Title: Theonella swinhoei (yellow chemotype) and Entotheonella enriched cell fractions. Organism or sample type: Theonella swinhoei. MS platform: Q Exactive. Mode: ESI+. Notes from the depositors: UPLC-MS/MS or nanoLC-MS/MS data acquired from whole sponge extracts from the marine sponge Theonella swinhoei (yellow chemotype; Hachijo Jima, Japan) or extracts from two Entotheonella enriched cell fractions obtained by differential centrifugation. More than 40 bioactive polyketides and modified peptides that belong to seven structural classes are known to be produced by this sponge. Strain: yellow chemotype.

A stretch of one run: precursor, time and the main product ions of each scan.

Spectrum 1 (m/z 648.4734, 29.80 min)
mass_to_charge <- c(95.0861, 97.0653, 99.0809, 101.0602, 101.0965, 103.0758, 105.0338, 108.0860, 113.0601, 115.0756, 117.0913, 118.0947, 124.9999, 133.0859, 149.0235, 157.1221, 173.0596, 175.0751, 175.1329, 227.1993, 239.1647, 516.4044)
I <- c(150, 238, 432, 147, 172, 136, 170, 197, 426, 832, 999, 71, 70, 335, 136, 213, 89, 69, 309, 110, 70, 110)

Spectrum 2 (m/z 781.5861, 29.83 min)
mass_to_charge <- c(113.0601, 115.0757, 117.0913, 133.0860, 149.0233, 173.0597, 175.1329, 227.2004, 307.2628, 393.2981, 430.3529, 448.3623, 492.3896, 544.4933, 588.5199, 589.5236, 632.5457, 633.5491, 676.5723, 764.6243, 765.6280, 779.5110)
I <- c(999, 200, 286, 480, 196, 197, 148, 380, 131, 180, 165, 153, 183, 201, 376, 153, 401, 183, 232, 393, 185, 212)

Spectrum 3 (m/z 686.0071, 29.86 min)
mass_to_charge <- c(95.0862, 97.0653, 99.0809, 101.0966, 103.0758, 105.0338, 108.0860, 113.0599, 115.0756, 117.0912, 118.0947, 133.0859, 149.0232, 157.1222, 171.1378, 175.1327, 227.2002, 233.1736, 255.2315, 256.2347, 257.2376, 359.0258)
I <- c(21, 45, 63, 32, 15, 31, 41, 70, 201, 276, 18, 101, 45, 64, 75, 92, 72, 26, 999, 188, 17, 16)

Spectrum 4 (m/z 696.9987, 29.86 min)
mass_to_charge <- c(97.0653, 99.0809, 101.0601, 103.0756, 105.0339, 111.0445, 113.0600, 115.0757, 117.0913, 125.0000, 130.1591, 133.0860, 149.0233, 150.0266, 157.0859, 157.1223, 167.0341, 175.1329, 227.2005, 309.2018, 447.2924, 505.3343)
I <- c(109, 153, 161, 110, 114, 134, 338, 482, 749, 135, 261, 203, 801, 112, 403, 183, 107, 282, 999, 126, 100, 124)

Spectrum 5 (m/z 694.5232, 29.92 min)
mass_to_charge <- c(97.0653, 99.0809, 101.0602, 101.0965, 105.0340, 108.0860, 111.0444, 113.0600, 115.0757, 117.0913, 125.0000, 129.0547, 133.0861, 149.0233, 150.0267, 157.0860, 157.1221, 167.0339, 175.0967, 175.1328, 227.2004, 233.1743)
I <- c(77, 121, 111, 68, 93, 84, 199, 224, 404, 586, 84, 126, 157, 999, 103, 560, 128, 138, 91, 207, 85, 76)

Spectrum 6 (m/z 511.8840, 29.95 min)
mass_to_charge <- c(73.0291, 87.0447, 89.0603, 103.0760, 104.1074, 117.0914, 133.0862, 184.0734, 227.2006, 228.2038, 241.1796, 255.2318, 256.2352, 257.2377)
I <- c(10, 34, 89, 14, 38, 15, 41, 50, 155, 34, 10, 999, 213, 27)

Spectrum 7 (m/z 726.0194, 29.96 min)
mass_to_charge <- c(101.0964, 105.0339, 108.0861, 113.0600, 115.0756, 116.0794, 117.0913, 118.0945, 133.0861, 149.0231, 157.1224, 171.1380, 175.1329, 227.2008, 233.1746, 255.2317, 389.2505, 447.2917, 505.3323, 563.3755, 621.4193, 679.4605)
I <- c(105, 98, 140, 278, 703, 64, 999, 75, 190, 95, 267, 130, 373, 99, 133, 358, 154, 169, 155, 135, 105, 99)

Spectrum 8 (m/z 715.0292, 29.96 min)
mass_to_charge <- c(99.0809, 101.0967, 103.0758, 108.0860, 113.0601, 115.0757, 116.0792, 117.0913, 118.0947, 133.0861, 147.1011, 149.0233, 150.0263, 157.1223, 159.1378, 175.1329, 177.0546, 227.2004, 228.2036, 233.1745, 255.2316, 256.2350)
I <- c(102, 40, 105, 81, 60, 341, 23, 500, 37, 57, 30, 226, 19, 119, 20, 185, 20, 999, 67, 47, 100, 20)

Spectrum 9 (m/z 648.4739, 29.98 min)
mass_to_charge <- c(95.0862, 97.0653, 99.0810, 101.0602, 101.0965, 105.0339, 108.0861, 109.1015, 113.0601, 115.0757, 117.0913, 118.0947, 121.0650, 133.0860, 149.0234, 157.1223, 173.0597, 175.0757, 175.1329, 227.2002, 233.1740, 307.2637)
I <- c(101, 229, 427, 136, 143, 189, 149, 89, 465, 804, 999, 70, 69, 355, 143, 236, 120, 100, 289, 137, 74, 74)

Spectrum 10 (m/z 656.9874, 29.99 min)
mass_to_charge <- c(95.0859, 97.0654, 99.0808, 101.0599, 101.0964, 103.0758, 105.0338, 108.0862, 109.1015, 113.0600, 115.0756, 117.0913, 133.0860, 147.1018, 149.0232, 157.1219, 175.1328, 227.2004, 228.2038, 229.2067, 255.2314)
I <- c(22, 18, 33, 18, 12, 82, 19, 15, 11, 71, 74, 111, 59, 12, 29, 25, 34, 999, 184, 18, 22)

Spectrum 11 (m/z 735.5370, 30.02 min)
mass_to_charge <- c(105.0339, 107.0859, 109.1015, 113.0601, 115.0757, 117.0913, 119.0858, 121.0650, 121.1014, 133.0860, 149.0234, 157.1223, 173.0596, 174.9922, 175.0756, 175.1329, 177.1127, 227.2004, 255.2316, 264.0653, 307.2633, 399.2713)
I <- c(367, 76, 111, 999, 324, 389, 144, 124, 77, 524, 407, 80, 164, 75, 79, 107, 79, 249, 88, 97, 110, 72)

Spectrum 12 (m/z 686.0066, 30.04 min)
mass_to_charge <- c(95.0860, 97.0654, 99.0808, 101.0601, 101.0966, 105.0337, 108.0860, 109.1015, 113.0600, 115.0756, 117.0912, 133.0859, 149.0232, 157.1223, 171.1379, 172.1413, 175.1328, 227.2005, 233.1750, 255.2316, 256.2350, 257.2368)
I <- c(23, 28, 40, 13, 26, 21, 22, 14, 59, 138, 194, 93, 38, 50, 85, 14, 60, 69, 19, 999, 192, 22)

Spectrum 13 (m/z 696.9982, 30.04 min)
mass_to_charge <- c(97.0654, 99.0809, 101.0602, 103.0757, 105.0338, 111.0444, 113.0600, 115.0757, 117.0913, 124.9999, 129.0550, 133.0860, 149.0233, 150.0269, 157.0860, 157.1219, 167.0336, 175.1329, 227.2004, 309.2016, 447.2913, 505.3336)
I <- c(102, 122, 233, 126, 165, 181, 451, 415, 617, 173, 100, 279, 928, 137, 430, 121, 130, 207, 999, 110, 112, 127)

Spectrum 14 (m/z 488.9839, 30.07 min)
mass_to_charge <- c(103.0759, 113.0602, 115.0758, 116.1438, 117.0914, 133.0861, 149.0235, 157.1225, 171.1382, 173.0714, 174.0720, 175.1331, 222.0186, 227.2007, 264.0651, 265.9618, 266.9591, 299.2580, 300.2614, 304.0968, 362.1391, 487.3235)
I <- c(81, 66, 153, 205, 239, 160, 59, 65, 57, 53, 55, 103, 129, 284, 48, 113, 75, 225, 51, 52, 78, 999)

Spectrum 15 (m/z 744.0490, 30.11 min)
mass_to_charge <- c(103.0758, 105.0339, 108.0861, 109.1014, 113.0600, 115.0756, 117.0913, 133.0860, 147.1017, 149.0233, 157.1223, 173.0598, 175.1328, 177.1122, 227.2004, 228.2038, 233.1749, 255.2316, 256.2349, 299.0611, 307.2627, 355.2450)
I <- c(156, 140, 38, 48, 457, 271, 325, 265, 40, 263, 81, 66, 118, 43, 749, 113, 37, 999, 173, 62, 44, 253)

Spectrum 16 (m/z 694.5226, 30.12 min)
mass_to_charge <- c(97.0652, 99.0809, 101.0602, 105.0338, 108.0860, 111.0444, 113.0600, 115.0756, 117.0913, 125.0000, 129.0548, 129.0910, 133.0860, 149.0233, 150.0267, 157.0859, 157.1219, 158.0894, 167.0338, 175.0967, 175.1329, 227.2001)
I <- c(73, 112, 87, 86, 84, 187, 232, 323, 481, 89, 119, 57, 168, 999, 96, 534, 116, 54, 152, 90, 180, 93)

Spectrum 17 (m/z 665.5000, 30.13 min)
mass_to_charge <- c(95.0861, 97.0654, 99.0810, 101.0602, 105.0340, 108.0861, 113.0602, 115.0758, 117.0914, 121.0651, 133.0861, 149.0235, 157.1224, 167.0557, 171.1380, 175.1330, 227.2006, 233.1742, 359.0282, 439.2036, 495.2660, 496.2688)
I <- c(140, 166, 249, 129, 247, 141, 605, 678, 999, 128, 482, 209, 267, 135, 488, 399, 213, 153, 427, 184, 319, 143)

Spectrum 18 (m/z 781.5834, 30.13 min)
mass_to_charge <- c(113.0601, 115.0758, 117.0914, 133.0861, 149.0234, 173.0599, 227.2005, 254.2478, 373.1830, 393.2976, 404.3366, 430.3522, 448.3629, 456.4413, 544.4932, 588.5200, 632.5463, 676.5731, 720.5979, 764.6244, 765.6271, 779.5112)
I <- c(890, 201, 269, 431, 208, 185, 999, 157, 145, 165, 141, 161, 161, 229, 151, 279, 353, 234, 163, 580, 283, 147)

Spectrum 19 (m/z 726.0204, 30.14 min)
mass_to_charge <- c(101.0604, 101.0966, 105.0340, 108.0860, 113.0601, 115.0757, 117.0913, 118.0947, 133.0860, 149.0236, 157.1223, 171.1378, 175.1330, 227.2005, 233.1746, 255.2316, 389.2505, 447.2928, 505.3352, 563.3761, 621.4183, 679.4603)
I <- c(61, 100, 72, 132, 224, 631, 999, 87, 136, 70, 244, 155, 414, 99, 103, 154, 153, 166, 156, 134, 111, 115)

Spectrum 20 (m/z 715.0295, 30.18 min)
mass_to_charge <- c(99.0809, 101.0966, 103.0758, 105.0340, 108.0862, 113.0601, 115.0757, 117.0913, 118.0944, 133.0860, 149.0234, 150.0265, 157.1223, 167.0336, 175.1329, 176.1364, 177.0541, 227.2005, 228.2031, 233.1744, 255.2318, 256.2347)
I <- c(139, 78, 115, 40, 106, 94, 517, 658, 39, 77, 298, 34, 159, 38, 238, 31, 36, 999, 71, 75, 164, 35)

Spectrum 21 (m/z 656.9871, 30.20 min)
mass_to_charge <- c(95.0861, 97.0654, 99.0809, 101.0602, 101.0966, 103.0758, 105.0340, 108.0860, 109.1017, 113.0601, 115.0757, 117.0913, 133.0861, 147.1016, 149.0234, 157.1222, 175.1329, 177.1126, 227.2005, 228.2039, 255.2316, 256.2350)
I <- c(26, 30, 44, 26, 24, 118, 27, 24, 24, 105, 112, 171, 109, 16, 66, 38, 55, 17, 999, 183, 300, 64)

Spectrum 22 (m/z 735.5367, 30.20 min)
mass_to_charge <- c(104.0712, 105.0339, 108.0861, 109.1014, 113.0601, 115.0757, 117.0913, 118.0947, 119.0859, 121.0651, 121.1014, 133.0860, 149.0234, 157.1223, 173.0594, 174.9926, 175.1330, 177.1124, 227.2000, 255.2318, 264.0644, 307.2625)
I <- c(102, 259, 175, 62, 569, 813, 999, 60, 134, 79, 61, 333, 421, 247, 90, 79, 301, 66, 143, 67, 61, 60)

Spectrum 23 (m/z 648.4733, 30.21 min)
mass_to_charge <- c(95.0861, 97.0653, 99.0809, 101.0601, 101.0965, 105.0338, 107.0858, 108.0862, 109.1015, 113.0601, 115.0757, 117.0913, 133.0861, 149.0233, 157.1225, 173.0593, 175.0756, 175.1329, 227.2001, 256.2995, 272.2943, 516.4026)
I <- c(143, 195, 445, 183, 210, 203, 94, 187, 92, 549, 722, 999, 458, 273, 218, 121, 86, 243, 184, 104, 86, 101)

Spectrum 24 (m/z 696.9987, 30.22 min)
mass_to_charge <- c(99.0810, 101.0603, 105.0339, 111.0444, 113.0600, 115.0757, 117.0913, 124.9999, 129.0547, 133.0860, 149.0233, 150.0267, 157.0860, 157.1220, 158.0895, 167.0338, 169.0261, 175.0965, 175.1328, 227.2005, 309.2025, 413.2661)
I <- c(73, 161, 95, 214, 244, 179, 272, 119, 136, 171, 999, 143, 483, 69, 74, 144, 63, 95, 85, 462, 121, 98)

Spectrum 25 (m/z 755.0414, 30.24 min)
mass_to_charge <- c(105.0339, 108.0861, 109.1016, 113.0601, 115.0757, 117.0913, 133.0860, 149.0233, 157.1222, 171.1380, 173.0595, 175.1329, 177.1122, 227.2005, 233.1746, 255.2317, 307.2631, 447.2943, 505.3341, 563.3757, 621.4193, 679.4629)
I <- c(321, 96, 104, 999, 531, 824, 514, 171, 193, 277, 176, 361, 92, 405, 99, 745, 111, 96, 89, 126, 106, 105)

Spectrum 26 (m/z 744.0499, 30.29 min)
mass_to_charge <- c(103.0759, 105.0340, 108.0862, 113.0601, 115.0757, 116.0789, 117.0913, 118.0946, 133.0860, 149.0234, 157.1224, 159.1382, 173.0602, 175.1329, 176.1360, 227.2005, 228.2037, 233.1748, 255.2318, 256.2353, 299.0609, 355.2452)
I <- c(99, 111, 153, 301, 762, 49, 999, 74, 182, 267, 283, 45, 51, 427, 47, 454, 80, 113, 602, 77, 44, 221)

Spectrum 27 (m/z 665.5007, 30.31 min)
mass_to_charge <- c(95.0861, 97.0653, 99.0810, 101.0602, 105.0340, 108.0860, 113.0601, 115.0757, 117.0913, 133.0861, 149.0235, 157.1225, 167.0554, 171.1380, 175.1331, 225.0428, 227.2005, 272.2947, 273.2983, 359.0282, 439.2035, 495.2660)
I <- c(214, 203, 261, 215, 345, 188, 815, 759, 999, 698, 373, 237, 256, 656, 377, 189, 236, 364, 291, 833, 217, 324)

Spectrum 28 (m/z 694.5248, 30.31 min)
mass_to_charge <- c(99.0810, 101.0602, 105.0339, 108.0860, 111.0444, 113.0600, 115.0757, 117.0913, 125.0000, 129.0547, 129.0912, 133.0860, 149.0234, 150.0267, 157.0860, 157.1218, 158.0894, 167.0339, 169.0258, 175.0966, 175.1329, 227.2005)
I <- c(56, 86, 61, 44, 190, 131, 167, 243, 62, 120, 63, 121, 999, 81, 551, 55, 56, 149, 40, 112, 104, 62)

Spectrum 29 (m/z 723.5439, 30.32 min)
mass_to_charge <- c(101.0602, 101.0967, 105.0338, 108.0862, 113.0601, 115.0757, 116.0792, 117.0913, 118.0944, 124.9999, 133.0858, 149.0230, 157.1223, 159.1382, 173.1178, 175.1329, 176.1363, 227.1997, 233.1747, 309.2270, 332.3163, 367.2685)
I <- c(50, 110, 85, 140, 231, 614, 40, 999, 85, 25, 130, 94, 248, 48, 37, 434, 48, 47, 121, 25, 65, 21)

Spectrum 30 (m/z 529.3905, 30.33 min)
mass_to_charge <- c(113.0602, 115.0758, 117.0914, 119.0859, 121.0652, 133.0862, 157.0860, 184.0735, 195.0840, 227.2007, 228.2043, 228.2317, 229.2067, 257.9583, 283.9744, 309.2035, 329.0075, 358.1961, 390.1673, 469.1654, 470.1680, 512.3732)
I <- c(369, 108, 157, 311, 136, 486, 108, 164, 114, 999, 744, 146, 118, 124, 156, 168, 103, 231, 112, 477, 131, 115)
